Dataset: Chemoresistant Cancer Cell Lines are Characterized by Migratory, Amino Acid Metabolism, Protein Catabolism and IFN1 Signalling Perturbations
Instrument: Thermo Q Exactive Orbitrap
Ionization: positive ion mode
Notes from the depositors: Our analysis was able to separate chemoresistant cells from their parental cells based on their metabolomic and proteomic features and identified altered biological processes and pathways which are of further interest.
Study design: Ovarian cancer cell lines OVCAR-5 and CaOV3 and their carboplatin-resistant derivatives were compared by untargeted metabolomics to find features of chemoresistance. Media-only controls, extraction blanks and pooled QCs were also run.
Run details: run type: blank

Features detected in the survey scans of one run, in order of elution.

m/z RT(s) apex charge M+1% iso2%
158.0966 1678 4.8e5 - - -
217.1070 1678 3.3e5 - - -
168.0687 1679 4.3e5 - - -
90.0914 1679 3.2e5 - - -
142.0859 1680 3.6e5 - - -
593.6424 1681 6.0e5 - - -
187.9990 1682 3.1e5 - - -
374.7490 1683 7.2e5 - - -
146.0813 1683 2.9e5 - - -
147.0254 1684 2.7e5 - - -
146.9347 1685 5.6e5 - - -
144.1024 1685 4.7e5 - - -
392.9003 1685 4.3e5 - - -
508.7060 1685 3.7e5 - - -
130.0861 1685 3.5e5 - - -
250.1182 1685 3.2e5 - - -
136.0756 1686 4.1e5 - - -
419.7725 1686 3.3e5 - - -
121.9581 1686 2.6e5 - - -
146.9641 1687 8.3e5 - - -
414.7810 1688 1.0e6 - - -
106.0863 1688 8.4e5 - - -
214.0999 1688 3.9e5 - - -
387.2488 1689 5.0e5 - - -
128.0708 1689 4.8e5 - - -
145.0075 1689 1.1e6 - - -
412.7830 1690 5.5e5 - - -
156.0766 1690 5.4e5 - - -
171.9927 1690 3.5e5 - - -
235.9376 1691 8.0e5 - - -
233.9393 1691 7.3e5 - - -
326.8231 1693 4.5e5 - - -
351.2504 1694 1.2e6 - - -
370.7531 1695 6.2e5 - - -
162.9844 1695 5.2e5 - - -
95.0604 1696 9.1e5 - - -
212.1056 1696 6.4e5 - - -
394.8990 1696 6.2e5 - - -
212.0846 1699 6.0e5 - - -
333.1253 1700 3.8e5 - - -
120.9822 1701 4.9e5 - - -
104.0705 1703 5.0e5 - - -
391.2841 1704 6.6e5 - - -
372.7505 1706 6.8e5 - - -
331.8132 1706 4.9e5 - - -
356.2786 1708 4.5e5 - - -
303.9677 1709 1.1e6 - - -
217.0334 1711 1.1e6 - - -
144.1024 1711 1.0e6 - - -
383.2178 1711 6.8e5 - - -
256.0590 1711 5.8e5 - - -
359.8353 1718 8.2e5 - - -
92.0585 1718 6.1e5 - - -
303.9675 1720 6.0e5 - - -
604.1979 1721 8.2e5 - - -
404.7781 1721 6.1e5 - - -
322.8671 1722 1.1e6 - - -
120.9822 1723 7.5e5 - - -
145.8695 1725 1.1e6 - - -
144.1025 1725 1.1e6 - - -
326.8635 1725 8.4e5 - - -
317.8435 1726 8.6e5 - - -
121.9620 1726 7.7e5 - - -
326.8282 1727 5.1e5 - - -
335.8090 1729 9.4e5 - - -
217.0333 1730 6.5e5 - - -
145.0177 1732 1.2e6 - - -
123.9607 1732 6.2e5 - - -
324.8655 1738 1.2e6 - - -
233.8759 1738 8.0e5 - - -
702.4978 1739 1.1e6 - - -
105.9575 1739 9.9e5 - - -
92.0582 1739 8.1e5 - - -
326.8286 1739 4.7e5 - - -
317.8431 1743 8.5e5 - - -
422.7437 1743 7.4e5 - - -
145.0144 1745 1.1e6 - - -
123.0550 1747 7.9e5 - - -
242.7923 1747 7.8e5 - - -
391.2837 1747 6.5e5 - - -
151.0322 1748 8.6e5 - - -
335.8087 1749 9.8e5 - - -
145.0490 1749 9.1e5 - - -
416.7792 1750 7.8e5 - - -
357.8371 1753 8.8e5 - - -
317.8436 1754 7.4e5 - - -
233.8200 1756 5.8e5 - - -
291.0952 1758 1.1e6 - - -
404.7775 1759 8.9e5 - - -
400.2436 1759 6.5e5 - - -
422.7439 1761 7.7e5 - - -
515.2657 1762 1.2e6 - - -
453.8453 1762 7.9e5 - - -
288.2534 1764 7.4e5 - - -
406.7771 1764 6.7e5 - - -
144.9146 1766 5.8e5 - - -
144.9546 1768 7.7e5 - - -
335.8091 1770 8.3e5 - - -
391.2846 1771 7.0e5 - - -
373.2330 1773 7.9e5 - - -
214.0905 1776 6.8e5 - - -
129.9580 1777 1.1e6 - - -
268.9043 1780 7.1e5 - - -
326.8231 1780 6.9e5 - - -
340.2383 1782 7.7e5 - - -
272.2331 1783 7.3e5 - - -
331.8132 1784 1.2e6 - - -
144.9522 1784 1.1e6 - - -
383.2171 1784 8.0e5 - - -
233.9240 1785 8.8e5 - - -
145.8681 1787 1.1e6 - - -
106.9569 1787 7.7e5 - - -
498.4012 1788 1.1e6 - - -
424.7417 1788 7.1e5 - - -
105.9575 1791 6.7e5 - - -
329.8453 1795 6.2e5 - - -
422.7438 1797 9.5e5 - - -
341.7636 1798 7.7e5 - - -
233.9239 1799 1.0e6 - - -
335.8089 1799 8.6e5 - - -
424.7422 1799 6.0e5 - - -
144.9555 1801 1.2e6 - - -
419.7729 1801 6.3e5 - - -
92.0584 1801 5.3e5 - - -
356.2790 1803 9.3e5 - - -
373.2334 1803 7.1e5 - - -
313.8472 1803 5.5e5 - - -
114.0915 1803 4.1e5 - - -
291.0953 1806 7.9e5 - - -
400.2440 1806 6.7e5 - - -
505.7123 1807 6.1e5 - - -
240.7936 1808 7.1e5 - - -
383.2167 1811 6.2e5 - - -
472.3773 1812 7.7e5 - - -
341.7640 1812 5.7e5 - - -
235.9524 1813 1.0e6 - - -
515.2655 1813 7.6e5 - - -
315.8449 1813 6.2e5 - - -
194.8941 1813 5.3e5 - - -
145.0100 1817 9.8e5 - - -
256.0590 1818 5.7e5 - - -
595.6392 1819 6.2e5 - - -
383.2172 1820 6.1e5 - - -
129.9578 1820 5.8e5 - - -
287.8150 1821 6.5e5 - - -
144.1033 1822 9.0e5 - - -
418.7769 1822 6.9e5 - - -
505.7116 1823 7.3e5 - - -
257.1494 1823 6.7e5 - - -
145.0239 1825 9.3e5 - - -
144.9279 1825 6.1e5 - - -
233.9390 1826 1.1e6 - - -
235.9374 1826 1.1e6 - - -
233.8757 1828 7.0e5 - - -
498.4015 1829 5.5e5 - - -
287.8148 1830 5.6e5 - - -
291.0949 1830 5.4e5 - - -
419.7728 1832 8.1e5 - - -
149.0230 1832 6.2e5 - - -
147.0292 1833 9.8e5 - - -
463.6821 1833 5.7e5 - - -
144.1026 1834 6.9e5 - - -
212.1054 1835 4.6e5 - - -
145.8698 1836 7.8e5 - - -
233.9599 1836 5.7e5 - - -
194.8940 1836 4.4e5 - - -
146.9319 1837 9.7e5 - - -
235.8734 1837 6.1e5 - - -
233.9390 1838 1.1e6 - - -
329.8451 1838 8.1e5 - - -
376.7476 1838 5.4e5 - - -
227.1842 1838 5.2e5 - - -
233.8213 1838 4.1e5 - - -
129.9580 1839 6.2e5 - - -
144.1041 1841 6.6e5 - - -
106.9570 1842 4.0e5 - - -
326.8230 1843 5.9e5 - - -
424.7420 1843 5.3e5 - - -
599.4010 1844 4.3e5 - - -
235.9374 1845 1.1e6 - - -
515.2655 1845 9.8e5 - - -
331.1268 1845 7.7e5 - - -
335.8090 1845 6.2e5 - - -
235.8737 1845 5.2e5 - - -
418.7763 1847 5.3e5 - - -
114.0915 1847 4.9e5 - - -
100.1120 1851 5.3e5 - - -
105.9574 1851 5.2e5 - - -
106.0864 1851 3.7e5 - - -
272.2331 1853 7.8e5 - - -
331.8130 1853 5.6e5 - - -
233.9241 1855 8.1e5 - - -
326.8232 1855 5.6e5 - - -
291.0951 1855 5.5e5 - - -
212.1052 1855 3.9e5 - - -
104.0706 1855 3.9e5 - - -
227.1868 1856 5.6e5 - - -
149.0229 1856 5.3e5 - - -
679.4531 1857 5.5e5 - - -
351.7513 1858 6.1e5 - - -
